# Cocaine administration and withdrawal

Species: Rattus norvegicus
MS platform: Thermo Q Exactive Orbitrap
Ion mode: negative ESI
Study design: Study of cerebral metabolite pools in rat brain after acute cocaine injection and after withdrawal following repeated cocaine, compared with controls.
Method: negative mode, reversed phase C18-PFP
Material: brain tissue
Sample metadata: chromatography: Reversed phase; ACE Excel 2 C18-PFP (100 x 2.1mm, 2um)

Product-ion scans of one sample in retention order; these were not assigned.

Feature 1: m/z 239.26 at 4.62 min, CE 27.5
{"masses": [221.09, 129.00, 195.13, 222.10], "heights": [100, 75, 6, 6]}

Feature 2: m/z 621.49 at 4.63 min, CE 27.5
{"masses": [535.44, 559.41, 603.48, 536.44, 560.46, 604.50], "heights": [100, 70, 50, 26, 20, 12]}

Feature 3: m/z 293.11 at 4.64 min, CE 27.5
{"masses": [236.24, 221.16], "heights": [100, 23]}

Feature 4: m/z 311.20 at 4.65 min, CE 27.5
{"masses": [249.18, 293.17, 250.18, 294.22], "heights": [100, 47, 16, 8]}

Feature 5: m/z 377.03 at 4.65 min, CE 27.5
{"masses": [314.92, 358.95, 293.07], "heights": [100, 8, 4]}

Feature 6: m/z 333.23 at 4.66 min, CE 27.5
{"masses": [287.19, 285.19, 288.18, 286.41, 205.13, 203.10, 315.21, 283.17, 217.12, 276.11], "heights": [100, 53, 18, 17, 9, 6, 6, 5, 4, 4]}

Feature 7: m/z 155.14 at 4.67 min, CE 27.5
{"masses": [155.20, 127.11, 137.18, 146.27, 110.96, 113.08, 124.91, 57.93, 126.04, 70.92], "heights": [100, 9, 3, 3, 3, 2, 1, 1, 1, 1]}

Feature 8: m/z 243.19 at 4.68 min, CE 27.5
{"masses": [124.97, 168.97], "heights": [100, 24]}

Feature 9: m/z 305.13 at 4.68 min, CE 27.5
{"masses": [277.12, 278.08, 261.12, 263.15], "heights": [100, 19, 5, 4]}

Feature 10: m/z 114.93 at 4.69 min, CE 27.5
{"masses": [114.95, 70.96, 96.87], "heights": [100, 7, 1]}

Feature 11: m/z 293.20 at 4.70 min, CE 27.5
{"masses": [236.13, 221.07, 193.06, 249.07], "heights": [100, 36, 28, 25]}

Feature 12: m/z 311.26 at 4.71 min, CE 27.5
{"masses": [249.23, 293.18, 250.30, 294.20], "heights": [100, 51, 18, 10]}

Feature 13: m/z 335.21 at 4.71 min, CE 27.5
{"masses": [273.18, 317.21, 291.25, 274.28, 294.92, 318.17, 271.27], "heights": [100, 70, 20, 20, 16, 13, 4]}

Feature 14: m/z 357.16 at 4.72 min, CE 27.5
{"masses": [314.15, 313.25, 339.14], "heights": [100, 23, 17]}

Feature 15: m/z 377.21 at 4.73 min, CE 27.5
{"masses": [297.25, 298.36], "heights": [100, 18]}

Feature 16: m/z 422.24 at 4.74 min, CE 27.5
{"masses": [316.14, 256.17, 123.97, 232.15, 203.08, 317.05, 378.15, 150.91, 257.14, 406.26, 405.10, 377.01, 404.16, 231.11], "heights": [100, 54, 43, 24, 22, 17, 10, 8, 7, 7, 6, 5, 5, 4]}

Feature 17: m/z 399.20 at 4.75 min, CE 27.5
{"masses": [294.90, 380.96, 355.23, 378.03, 281.16, 324.28, 383.28, 307.18, 353.32, 366.28, 354.14, 314.02, 320.31, 293.05, 337.14, 356.15, 331.26, 358.98, 209.61, 168.15, 368.13, 375.21, 367.24, 324.91, 369.40, 343.30, 296.43, 332.39], "heights": [100, 50, 37, 36, 20, 19, 17, 17, 16, 15, 15, 12, 12, 12, 11, 11, 11, 11, 11, 10, 10, 10, 9, 7, 7, 6, 6, 6]}

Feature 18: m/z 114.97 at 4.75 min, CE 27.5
{"masses": [114.91, 70.98, 96.86], "heights": [100, 6, 2]}

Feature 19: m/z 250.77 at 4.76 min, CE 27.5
{"masses": [206.63, 233.00, 188.86, 179.00, 205.14, 235.10, 234.29, 223.14, 177.24, 196.74, 136.79], "heights": [100, 19, 19, 12, 10, 6, 6, 6, 5, 4, 4]}

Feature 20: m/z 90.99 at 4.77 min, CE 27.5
{"masses": [91.06, 70.98, 58.93, 88.89], "heights": [100, 8, 5, 4]}

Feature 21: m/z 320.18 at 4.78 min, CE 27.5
{"masses": [276.17, 277.29], "heights": [100, 11]}

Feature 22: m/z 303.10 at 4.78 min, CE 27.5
{"masses": [231.11, 259.24], "heights": [100, 12]}

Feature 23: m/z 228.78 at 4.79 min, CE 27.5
{"masses": [188.98, 184.80, 213.04, 210.16, 210.89, 183.23, 167.12], "heights": [100, 71, 12, 11, 8, 5, 5]}

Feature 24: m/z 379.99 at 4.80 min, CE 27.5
{"masses": [347.95], "heights": [100]}

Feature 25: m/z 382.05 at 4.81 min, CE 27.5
{"masses": [349.97, 348.97], "heights": [100, 33]}

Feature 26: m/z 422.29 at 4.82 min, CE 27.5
{"masses": [316.12, 123.87, 256.11, 232.12, 317.12, 203.09], "heights": [100, 22, 21, 14, 12, 6]}

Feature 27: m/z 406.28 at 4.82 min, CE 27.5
{"masses": [362.21, 288.15, 332.19, 363.23], "heights": [100, 38, 23, 7]}

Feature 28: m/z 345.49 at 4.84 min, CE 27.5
{"masses": [281.48, 282.44, 280.51, 325.40, 326.42, 324.45, 283.45, 271.25, 327.51, 313.27], "heights": [100, 74, 50, 33, 25, 16, 8, 7, 5, 4]}

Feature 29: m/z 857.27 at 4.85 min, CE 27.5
{"masses": [844.52, 840.49, 842.11], "heights": [100, 71, 18]}

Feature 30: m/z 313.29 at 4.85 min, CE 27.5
{"masses": [251.28, 295.29, 252.28, 296.23], "heights": [100, 30, 9, 5]}

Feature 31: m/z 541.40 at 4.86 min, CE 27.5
{"masses": [379.22, 380.20, 451.50, 497.37, 421.38], "heights": [100, 17, 6, 5, 5]}

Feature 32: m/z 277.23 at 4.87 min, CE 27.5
{"masses": [233.18, 205.08, 234.12, 221.06, 206.07], "heights": [100, 44, 14, 10, 5]}

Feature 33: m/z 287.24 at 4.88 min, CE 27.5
{"masses": [269.16, 270.28, 251.17, 267.25, 171.01], "heights": [100, 16, 7, 7, 6]}

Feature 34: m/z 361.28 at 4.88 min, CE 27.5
{"masses": [299.26, 343.20, 317.29, 300.33, 344.24, 318.36, 325.30], "heights": [100, 43, 25, 20, 8, 5, 4]}

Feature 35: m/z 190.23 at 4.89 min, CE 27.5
{"masses": [190.22, 189.27], "heights": [100, 8]}

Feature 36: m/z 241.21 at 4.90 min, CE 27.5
{"masses": [128.93, 223.11, 110.99, 197.10, 195.25, 224.21], "heights": [100, 74, 7, 5, 4, 4]}

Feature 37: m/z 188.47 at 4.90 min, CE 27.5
{"masses": [188.10, 169.16, 168.07, 144.06, 125.07], "heights": [100, 6, 1, 1, 1]}

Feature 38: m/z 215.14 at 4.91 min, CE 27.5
{"masses": [197.07, 169.08, 198.07, 179.18, 195.08], "heights": [100, 33, 7, 6, 5]}

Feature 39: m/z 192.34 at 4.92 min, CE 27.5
{"masses": [192.31, 137.12, 148.90], "heights": [100, 4, 4]}

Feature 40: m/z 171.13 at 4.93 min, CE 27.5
{"masses": [171.10, 127.14, 153.02], "heights": [100, 1, 1]}

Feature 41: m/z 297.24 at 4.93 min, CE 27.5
{"masses": [151.00, 225.06, 241.07, 281.04], "heights": [100, 41, 4, 4]}

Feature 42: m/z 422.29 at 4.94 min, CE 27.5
{"masses": [316.08, 123.89, 256.02, 232.10, 202.99, 317.21, 314.24, 392.33, 257.04, 390.07, 216.06, 150.82, 406.22, 229.03], "heights": [100, 58, 37, 29, 28, 15, 8, 6, 6, 5, 5, 5, 4, 4]}

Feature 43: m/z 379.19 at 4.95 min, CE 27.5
{"masses": [334.48, 335.28, 361.12, 306.16, 347.10, 304.29, 360.04, 299.20, 307.24, 303.28, 336.44, 317.02, 353.00, 315.52, 343.30, 149.23, 298.05, 363.23, 362.00, 321.47, 332.02, 346.35, 342.06, 322.38, 305.23, 338.10, 154.17, 344.45], "heights": [100, 80, 61, 46, 35, 32, 31, 31, 30, 29, 28, 21, 17, 17, 17, 16, 16, 15, 14, 12, 11, 11, 11, 11, 10, 8, 8, 8]}

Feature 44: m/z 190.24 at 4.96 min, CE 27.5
{"masses": [190.17, 171.20, 173.18, 147.04, 148.04, 128.02, 170.59, 163.12, 131.02, 146.08, 176.11, 172.02], "heights": [100, 2, 2, 2, 1, 1, 1, 1, 1, 1, 1, 1]}

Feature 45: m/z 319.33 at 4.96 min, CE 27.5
{"masses": [301.14, 302.24, 275.25, 257.19, 276.19], "heights": [100, 22, 13, 8, 5]}

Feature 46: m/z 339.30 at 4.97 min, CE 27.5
{"masses": [277.22, 265.13, 321.20, 278.30, 322.29, 183.02, 295.22, 221.15, 237.10, 283.11, 266.24, 209.22], "heights": [100, 73, 43, 19, 8, 8, 6, 6, 6, 5, 5, 4]}

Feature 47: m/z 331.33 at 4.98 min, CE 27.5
{"masses": [313.21, 314.32, 287.12, 331.31], "heights": [100, 24, 6, 4]}

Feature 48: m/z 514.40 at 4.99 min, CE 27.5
{"masses": [514.33, 496.31, 353.22, 497.33, 370.47, 371.33, 512.22, 354.32, 412.39, 450.54, 469.36, 470.21, 432.46, 413.39, 430.42, 372.10, 388.19, 431.55, 471.41, 351.19, 495.12, 369.31, 414.26, 451.21, 379.24, 389.41, 315.15], "heights": [100, 7, 7, 3, 2, 2, 2, 2, 2, 1, 1, 1, 1, 1, 1, 1, 1, 1, 1, 1, 1, 1, 1, 1, 1, 1, 1]}

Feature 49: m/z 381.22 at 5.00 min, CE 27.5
{"masses": [347.88, 362.47, 349.00, 295.15, 364.00, 322.63, 344.68, 142.95, 317.22, 363.20, 337.41, 207.25, 318.14, 153.94, 320.17, 272.16, 262.02, 226.27, 262.98, 306.33, 308.40, 352.25], "heights": [100, 69, 40, 27, 26, 20, 20, 19, 15, 12, 11, 10, 9, 9, 7, 6, 6, 5, 5, 5, 5, 5]}

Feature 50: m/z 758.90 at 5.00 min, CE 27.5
{"masses": [379.11, 627.73, 659.38, 281.64, 739.42, 616.90, 715.55, 267.19, 653.41, 541.48, 435.38, 326.33, 382.23, 438.20], "heights": [100, 26, 11, 11, 10, 9, 9, 9, 8, 6, 5, 5, 5, 4]}

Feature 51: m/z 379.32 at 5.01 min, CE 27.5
{"masses": [209.08, 343.33, 307.17, 335.09, 236.10], "heights": [100, 89, 67, 41, 25]}
